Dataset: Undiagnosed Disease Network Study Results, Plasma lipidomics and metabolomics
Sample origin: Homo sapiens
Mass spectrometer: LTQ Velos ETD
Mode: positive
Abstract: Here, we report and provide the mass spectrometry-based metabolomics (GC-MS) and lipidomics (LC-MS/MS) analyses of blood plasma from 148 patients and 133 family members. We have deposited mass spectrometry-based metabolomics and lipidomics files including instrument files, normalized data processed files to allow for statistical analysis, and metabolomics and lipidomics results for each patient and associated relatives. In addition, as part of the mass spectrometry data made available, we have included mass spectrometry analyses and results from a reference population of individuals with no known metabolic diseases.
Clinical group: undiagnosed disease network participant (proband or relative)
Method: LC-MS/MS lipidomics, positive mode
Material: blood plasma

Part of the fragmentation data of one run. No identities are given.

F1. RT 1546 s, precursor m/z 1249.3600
541.0709:24 583.4540:36 680.7413:17 901.6200:25 902.5609:26 913.0059:24 915.8686:18 964.1774:21 1035.0226:23 1079.0126:19 1119.8839:20 1127.6401:18 1132.6038:23 1134.9072:16 1149.7211:27 1155.6169:18 1162.0468:36 1188.9718:52 1191.0272:17 1199.6285:45 1200.2947:54 1202.7931:28 1206.8922:18 1211.3743:19 1225.6592:18 1230.8513:70 1231.7000:100 1238.8655:18

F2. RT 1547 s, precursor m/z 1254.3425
596.4612:43 620.3615:36 621.7295:23 824.1821:24 921.6963:48 924.2701:26 932.7297:39 935.6854:37 991.8368:20 1031.2067:21 1073.4860:23 1109.2362:20 1134.9006:24 1138.9971:29 1181.0283:27 1194.1456:26 1195.7491:22 1197.0624:43 1197.8010:26 1206.8674:40 1209.6777:100 1210.2908:44 1210.9639:46 1213.5883:67 1224.6783:35 1236.9130:91 1237.9059:26 1246.3037:51

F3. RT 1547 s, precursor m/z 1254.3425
515.3298:13 754.2720:14 813.6785:17 919.6635:14 923.9717:13 952.1879:13 992.3064:16 1023.9537:17 1109.9508:18 1111.7607:15 1122.3806:17 1136.2196:25 1152.0393:18 1166.7142:18 1181.1873:24 1192.0981:50 1193.9528:67 1194.9823:18 1196.9434:27 1205.3278:32 1207.8407:33 1208.7030:16 1209.6755:26 1210.9573:13 1219.4537:12 1235.8002:100 1236.6251:48 1244.5946:17

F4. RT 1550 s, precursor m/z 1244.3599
628.5178:31 925.8873:83 1000.9770:21 1069.7418:80 1181.3903:39 1188.9282:14 1196.2034:26 1227.0616:96 1228.0093:100

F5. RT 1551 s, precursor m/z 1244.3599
534.2180:7 895.7546:14 898.0377:12 909.7596:17 935.5837:7 983.5988:18 987.8837:9 1057.0664:5 1101.5448:4 1128.1962:27 1142.1963:25 1145.2955:3 1154.6893:4 1156.1901:9 1183.6592:4 1194.8651:14 1195.9803:4 1206.7885:4 1214.1029:18 1225.8967:100 1226.9836:73

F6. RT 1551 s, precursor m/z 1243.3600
379.2640:4 417.1637:4 445.3777:4 467.1438:6 633.5082:3 898.8459:3 937.6323:6 952.9909:3 977.4310:7 1043.6045:3 1054.7415:9 1081.3854:5 1082.9838:7 1099.6044:10 1111.0280:9 1130.0598:3 1162.9496:6 1182.9594:6 1183.7402:5 1190.2427:5 1199.7898:5 1204.8746:3 1207.0446:3 1208.0764:6 1212.8467:6 1225.0116:97 1225.8871:100 1226.7200:24

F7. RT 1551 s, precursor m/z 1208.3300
108.0081:69 183.8105:88 185.1753:72 216.1021:79 281.0542:87 291.6992:93 301.0598:100 419.3917:93 420.9834:77 595.3038:85 752.3016:85 752.6177:97 794.6024:98 837.7623:91 1012.1395:86 1042.7539:86 1157.3280:91 1206.0400:91

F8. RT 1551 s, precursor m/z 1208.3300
281.0956:47 282.1595:22 283.1616:24 285.1207:19 326.9128:24 341.0169:27 342.0577:17 343.1472:57 355.0163:61 356.1810:53 357.0977:90 358.1735:38 359.1957:37 416.9756:28 429.2034:30 430.0791:63 431.1262:100 432.0944:61 433.0918:47 434.0644:24 504.1403:23 505.0629:51 506.0653:41 507.1971:16 508.1983:19 1175.0502:23 1189.9972:32 1190.9489:15

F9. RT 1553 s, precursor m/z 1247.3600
334.0232:11 406.1384:12 630.6006:34 644.7806:9 906.8055:9 921.2550:17 948.4659:9 969.7458:10 1027.4545:33 1045.3698:16 1128.2155:9 1137.2168:16 1146.5597:21 1158.5293:34 1159.9211:32 1162.3337:23 1171.0767:19 1187.5216:28 1189.8790:10 1201.9763:14 1203.9901:39 1205.7667:10 1209.9164:50 1212.6659:20 1216.8538:8 1224.9783:19 1229.2648:100 1230.1450:8

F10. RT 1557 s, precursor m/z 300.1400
77.9958:11 84.9771:5 86.0262:7 101.0213:10 109.9211:12 114.1052:9 115.0587:6 123.1123:7 129.0244:4 152.1327:4 157.0041:13 167.0790:4 182.2237:3 202.1099:5 205.1659:20 222.2218:5 227.0878:7 240.1487:51 241.2136:29 242.1761:10 243.1877:5 253.0284:5 258.9359:10 264.1719:22 281.0263:13 281.7471:22 283.1404:100

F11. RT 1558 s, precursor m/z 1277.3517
147.0659:21 149.0449:79 207.0340:19 221.0844:100 222.0870:16 225.0431:79 226.0425:12 239.0952:33 266.9999:21 281.0514:91 282.0519:23 283.0500:14 285.0103:48 299.0616:68 300.0634:14 326.9661:14 341.0185:55 342.0196:16 343.0172:16 344.9756:13 355.0706:58 356.0736:23 357.0685:13 359.0294:44 360.0283:15 400.9839:27 415.0371:25 416.0358:11

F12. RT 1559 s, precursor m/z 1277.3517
147.0655:24 149.0448:87 167.0547:10 207.0321:22 209.0113:10 221.0844:100 222.0843:19 225.0429:73 226.0444:10 239.0951:21 266.9990:21 281.0512:91 282.0517:24 285.0095:39 299.0617:69 300.0607:15 324.9854:8 326.9655:9 341.0177:62 342.0196:21 344.9775:16 355.0698:70 356.0705:29 359.0293:46 360.0290:16 400.9844:24 401.9855:9 415.0366:28

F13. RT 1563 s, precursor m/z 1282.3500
280.9316:32 282.0449:22 282.9848:40 324.9480:18 326.8498:22 328.8172:17 341.0623:20 342.0133:26 342.9211:35 343.9672:12 344.9735:14 355.0065:71 356.0404:65 356.9700:100 357.9684:61 359.0194:35 359.8699:10 429.0228:45 429.9942:62 431.0612:81 431.9744:51 433.0052:37 503.0459:16 504.0695:27 505.0034:40 506.0314:41 507.0692:27 1248.3358:11

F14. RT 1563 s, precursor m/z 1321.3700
369.0629:66 836.8920:39 959.6364:35 987.5639:6 1034.3044:26 1151.2654:23 1155.5713:23 1156.9911:7 1205.5895:58 1260.7354:96 1264.2893:10 1303.7954:100

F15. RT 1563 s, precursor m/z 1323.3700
311.1858:7 432.2979:16 630.5969:9 755.2438:21 963.7367:4 973.4045:10 975.0696:25 1028.7133:11 1046.8916:15 1107.6130:41 1114.1355:21 1121.7129:23 1167.6359:22 1225.6477:8 1262.8536:39 1267.9674:12 1274.1500:36 1279.0116:9 1281.8879:21 1290.6360:14 1293.7190:18 1304.8540:100

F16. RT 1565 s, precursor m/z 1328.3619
586.5135:35 589.6118:36 979.6641:27 980.8735:29 994.4654:70 1014.3707:25 1033.6212:21 1050.5269:20 1069.5979:29 1107.7808:37 1113.2665:24 1136.1206:30 1148.7958:20 1168.2001:24 1182.2706:24 1243.9851:53 1245.2036:25 1256.7905:46 1269.3523:21 1271.8993:20 1279.0160:19 1280.7842:67 1288.5416:29 1294.0267:20 1294.8252:23 1302.8579:28 1310.9279:100 1311.9045:83

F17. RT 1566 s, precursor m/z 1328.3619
571.6472:21 699.4473:41 711.6874:24 931.6038:65 935.6730:28 1009.9963:31 1037.9680:22 1091.4119:40 1108.1145:24 1136.2715:65 1146.2261:37 1194.2280:23 1214.4054:21 1265.3549:19 1267.1642:21 1267.8319:94 1268.6356:20 1269.8258:57 1280.3285:56 1282.9728:20 1291.3950:36 1301.7307:93 1304.7450:40 1309.0408:61 1309.8643:80 1310.8483:100 1316.7220:45 1326.8356:53

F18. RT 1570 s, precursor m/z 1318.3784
490.9942:18 847.7268:100 871.3890:20 1005.8058:82 1035.8815:77 1195.7173:44 1231.5433:62 1257.1713:37 1258.3190:81 1259.0919:59 1267.8234:70 1268.7070:23 1272.0216:31 1282.9390:21 1301.0984:11 1302.0842:18

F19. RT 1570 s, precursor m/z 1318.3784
681.5133:14 736.2916:18 796.8331:12 923.9238:11 974.6262:23 1259.4016:51 1260.9384:26 1266.9208:21 1268.4526:5 1272.1216:44 1282.5071:35 1287.6993:37 1299.9585:100 1300.9750:36 1302.2323:47

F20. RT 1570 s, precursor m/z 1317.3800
486.7264:7 677.3470:4 681.5858:14 816.6221:4 856.6120:14 873.8447:9 948.6217:3 1026.7708:16 1121.1969:6 1175.3740:8 1181.9525:6 1184.8458:36 1199.0778:24 1203.8999:4 1232.8600:9 1253.4408:14 1257.1339:5 1273.9861:10 1282.2008:5 1299.0354:100 1300.0681:11 1301.1975:14 1306.9823:11

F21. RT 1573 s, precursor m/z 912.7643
277.1637:2 599.5283:2 601.4933:100 613.4286:4 615.4316:3 877.6893:3 895.6248:49

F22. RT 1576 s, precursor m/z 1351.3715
147.0658:21 149.0448:94 207.0323:28 209.0118:15 221.0845:100 222.0855:16 225.0431:90 226.0437:13 227.0402:11 239.0954:33 266.9982:34 281.0514:93 282.0525:25 283.0489:14 285.0099:45 299.0616:68 300.0613:20 341.0179:72 342.0186:26 344.9763:20 355.0700:75 356.0697:24 357.0696:11 359.0284:46 360.0324:13 400.9835:25 415.0370:23 429.0909:11

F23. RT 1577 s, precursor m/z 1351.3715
147.0660:23 149.0448:76 207.0323:26 209.0114:10 221.0842:100 222.0845:14 225.0428:94 226.0442:13 239.0943:24 265.0200:7 266.9984:25 281.0511:100 282.0514:24 285.0099:47 299.0615:67 300.0625:10 324.9858:11 326.9664:13 341.0177:70 342.0179:24 344.9763:20 355.0697:72 356.0698:22 359.0284:54 360.0297:15 400.9832:21 415.0368:26 416.0369:8

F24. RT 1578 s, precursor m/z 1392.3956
383.1174:5 587.4264:24 1044.8926:55 1263.1334:28 1319.4481:85 1346.8837:38 1375.4858:100

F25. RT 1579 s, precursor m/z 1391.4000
620.6245:29 1240.9812:11 1250.2047:28 1296.0778:100 1303.3853:32 1326.0391:31 1358.9011:75 1373.9182:10

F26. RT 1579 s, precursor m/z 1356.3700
119.0062:23 147.0661:22 149.0448:100 170.9259:25 221.0840:81 225.0422:67 241.1646:24 281.0519:41 282.0540:34 286.0037:25 299.0616:47 301.0543:28 302.0584:26 342.0186:35 357.0658:33 404.0800:26 469.9116:26 473.9383:24 628.4999:30 662.0782:28 766.1774:24 1133.5426:26 1198.5813:30 1262.2921:27

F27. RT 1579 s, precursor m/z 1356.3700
281.9568:24 283.0071:14 325.0468:30 325.8889:15 327.0942:18 328.8542:13 340.9780:27 342.0329:24 342.9727:44 343.9518:23 354.9985:68 355.9573:48 356.9478:100 357.9735:33 359.0818:23 369.0806:12 417.0304:14 429.0410:72 429.9915:57 430.9919:90 431.9881:61 433.0562:34 502.9910:23 504.0593:15 505.2436:26 506.0888:24 507.1458:18 1322.9003:12

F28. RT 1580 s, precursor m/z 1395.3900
773.3846:26 1122.9668:33 1138.8214:31 1144.0792:9 1151.2521:19 1169.0546:41 1225.2167:22 1235.5646:57 1240.3805:100 1246.4166:18 1260.7889:51 1294.8855:14 1321.0781:77 1335.1877:88 1341.8501:82 1343.0696:27 1356.8809:18 1357.9524:39 1369.2281:58 1376.9287:43

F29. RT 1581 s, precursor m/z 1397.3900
833.4973:65 904.8745:9 1049.5924:8 1145.0182:18 1153.8955:71 1166.8378:29 1176.1843:18 1236.1307:9 1239.0402:10 1280.8798:8 1347.4402:100 1351.3064:19 1379.2428:49 1386.3220:8

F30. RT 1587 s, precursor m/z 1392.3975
414.8423:11 607.2703:25 782.4036:19 839.8788:18 845.3773:6 1044.5660:15 1058.7860:47 1113.3464:7 1114.0546:15 1134.0115:42 1196.7866:45 1205.3340:36 1226.0392:21 1262.0249:32 1280.2684:28 1330.1732:33 1332.2328:17 1333.5891:27 1340.7375:23 1358.4152:56 1363.3563:36 1374.9032:100 1376.1396:97

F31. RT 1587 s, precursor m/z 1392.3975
524.5703:8 616.5292:7 794.3278:9 810.8802:40 851.9077:20 864.9500:8 956.7290:26 990.9678:34 1013.3491:7 1039.8956:10 1064.0536:28 1206.1434:6 1216.9858:11 1234.4032:5 1262.2255:12 1297.1478:13 1303.7328:4 1306.9568:12 1307.8289:8 1329.2581:14 1332.3430:12 1333.1045:5 1337.8893:8 1345.7236:7 1349.2195:8 1356.1653:17 1374.0781:29 1374.9614:100

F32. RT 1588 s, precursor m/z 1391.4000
705.2805:29 714.5085:10 855.8751:6 905.1754:4 917.5157:9 952.4310:5 1049.1493:14 1057.9613:49 1137.6089:6 1140.7042:12 1146.2021:31 1161.9603:19 1179.8806:14 1206.8562:12 1242.0345:8 1247.1978:18 1259.9198:17 1357.3673:46 1360.4081:6 1372.9258:17 1373.9858:100

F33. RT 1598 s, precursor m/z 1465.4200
1103.0367:35 1331.9045:32 1394.7609:17 1400.2267:20 1407.3181:31 1407.9768:43 1410.1515:14 1411.2229:15 1413.5552:7 1435.4789:27 1447.3490:100 1450.0541:23

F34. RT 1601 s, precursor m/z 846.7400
546.4340:5 547.4367:13 548.4147:28 549.4119:30 550.4418:6 551.4268:6 572.4291:3 573.4239:5 574.4282:5 575.4387:7 576.4431:2 577.4958:2 599.4437:5 600.4692:20 601.4420:28 602.4142:2 603.4564:3 811.5989:9 829.5855:100 830.2165:2

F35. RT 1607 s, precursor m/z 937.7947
99.8824:79 105.0784:81 223.2452:96 231.2892:91 233.8320:78 473.1596:88 529.8361:87 554.9617:100 638.7985:91 914.8870:88

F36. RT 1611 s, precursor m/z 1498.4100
325.0241:23 325.6662:4 341.0894:31 355.1549:59 359.1066:14 369.2140:7 415.0287:7 429.0564:100 488.9972:2 503.1234:81 577.2246:12 651.3671:5 798.4974:4 799.3678:5 1020.8521:6 1168.8909:6 1184.0448:3 1241.7749:4 1450.0237:9 1450.8951:5 1464.4150:19 1465.1703:9 1480.5221:7

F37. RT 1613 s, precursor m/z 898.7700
597.4328:5 598.4821:14 599.5170:21 600.5240:19 601.5009:25 602.5303:24 603.5251:23 863.7242:7 880.8782:15 881.7214:100

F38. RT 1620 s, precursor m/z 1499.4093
341.0970:7 341.9095:35 344.9148:8 354.9819:84 356.1189:14 358.8254:12 368.9922:19 415.0789:7 429.0305:33 430.0688:8 502.9913:23 1134.5353:22 1244.2184:11 1410.0347:11 1440.7111:7 1441.6718:12 1445.7051:41 1449.0913:13 1451.0895:25 1452.0139:12 1453.0621:18 1465.9045:100 1466.8550:21 1469.6782:5 1477.0879:20 1478.0922:33 1480.9856:90 1482.1671:60

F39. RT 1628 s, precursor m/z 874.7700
573.4648:6 574.5044:15 575.5269:29 576.4963:49 577.4523:38 578.4741:4 579.4525:2 599.5398:11 600.5037:30 601.4821:29 602.4949:13 603.4688:12 838.6420:3 839.6832:8 856.7640:36 857.6870:100

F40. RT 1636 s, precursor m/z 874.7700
573.4921:2 574.5214:6 575.5259:16 576.5300:32 577.5310:35 578.5338:9 579.5162:8 599.5144:7 600.5368:27 601.5153:33 602.4989:2 603.5574:2 839.8553:9 856.9046:8 857.7605:100

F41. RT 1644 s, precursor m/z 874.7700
261.1205:3 262.1443:2 313.2152:2 550.4105:2 551.4940:2 552.5305:2 573.4368:4 574.4203:15 575.4332:23 576.4449:21 577.4523:38 578.4684:46 579.4234:49 599.4305:8 600.4422:26 601.4292:37 602.4342:3 603.4479:5 605.4252:2 839.6179:17 856.9815:11 857.6561:100

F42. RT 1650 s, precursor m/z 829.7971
95.0852:6 109.1009:4 121.1009:3 123.1165:3 135.1170:2 225.2214:11 254.2852:3 272.2962:7 299.2583:2 523.4714:43 570.5471:100

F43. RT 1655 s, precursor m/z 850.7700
549.5098:16 550.4496:46 551.4258:60 552.4432:45 553.4525:45 575.4694:24 576.4472:85 577.4262:100 578.4348:22 579.4232:25 603.4697:3 604.4658:11 605.4686:14 815.6127:2 833.6191:20

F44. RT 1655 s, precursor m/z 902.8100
601.5505:30 602.5163:100 603.5021:99 604.4973:43 605.4963:34 867.7142:8 884.7496:20 885.7410:72

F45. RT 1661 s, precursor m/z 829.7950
523.4277:20 524.4035:39 570.5223:47 571.4724:100 813.7138:6

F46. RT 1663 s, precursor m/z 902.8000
577.5104:3 578.5015:5 579.4448:4 599.4915:5 600.4942:13 601.5238:28 602.5131:62 603.5015:68 604.4951:37 605.4966:40 606.5535:3 607.5926:2 628.4920:5 629.5071:6 867.6971:10 884.8672:15 885.7333:100

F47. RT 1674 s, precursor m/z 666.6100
198.0119:5 287.1787:6 311.2322:15 334.9613:7 336.7719:5 345.1257:5 369.2212:31 370.2488:40 371.3104:41 394.2458:5 407.1010:5 408.6577:5 478.2596:6 535.1920:6 536.1924:5 546.5473:5 553.4716:8 554.3121:11 592.3774:7 607.4014:8 608.2534:9 609.3308:42 610.2715:100 630.8652:10 631.5771:19 648.3979:83 649.3605:67 652.1738:5

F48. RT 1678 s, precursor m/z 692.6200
325.3250:3 369.3149:40 370.3347:100 371.3351:57 372.0871:3 632.5198:4 658.5048:2 674.5090:12 675.5710:30

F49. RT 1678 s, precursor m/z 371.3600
135.0281:47 136.0313:52 147.0849:35 148.0553:45 149.1403:34 161.0666:47 162.0891:76 163.1326:41 176.1212:34 190.1183:54 204.1459:47 216.1444:52 217.1245:34 220.2571:32 230.2330:35 234.2118:62 235.2369:42 243.1510:35 244.1726:100 245.1640:73 258.2138:62 259.2330:74 260.2039:65 261.2133:42 274.2234:55 275.3242:42 288.2630:56 289.3456:59

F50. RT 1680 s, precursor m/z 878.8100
577.4478:30 578.4424:100 579.4174:99 603.4644:15 604.4859:51 605.4517:56 860.9090:3 861.6909:18

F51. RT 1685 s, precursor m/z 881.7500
577.4479:13 578.4802:2 579.4597:4 580.4568:5 581.4703:4 597.4501:9 599.4261:100 600.3936:7 601.4342:6 603.4935:10 606.5145:2 607.5048:2 625.4372:80 626.4182:5
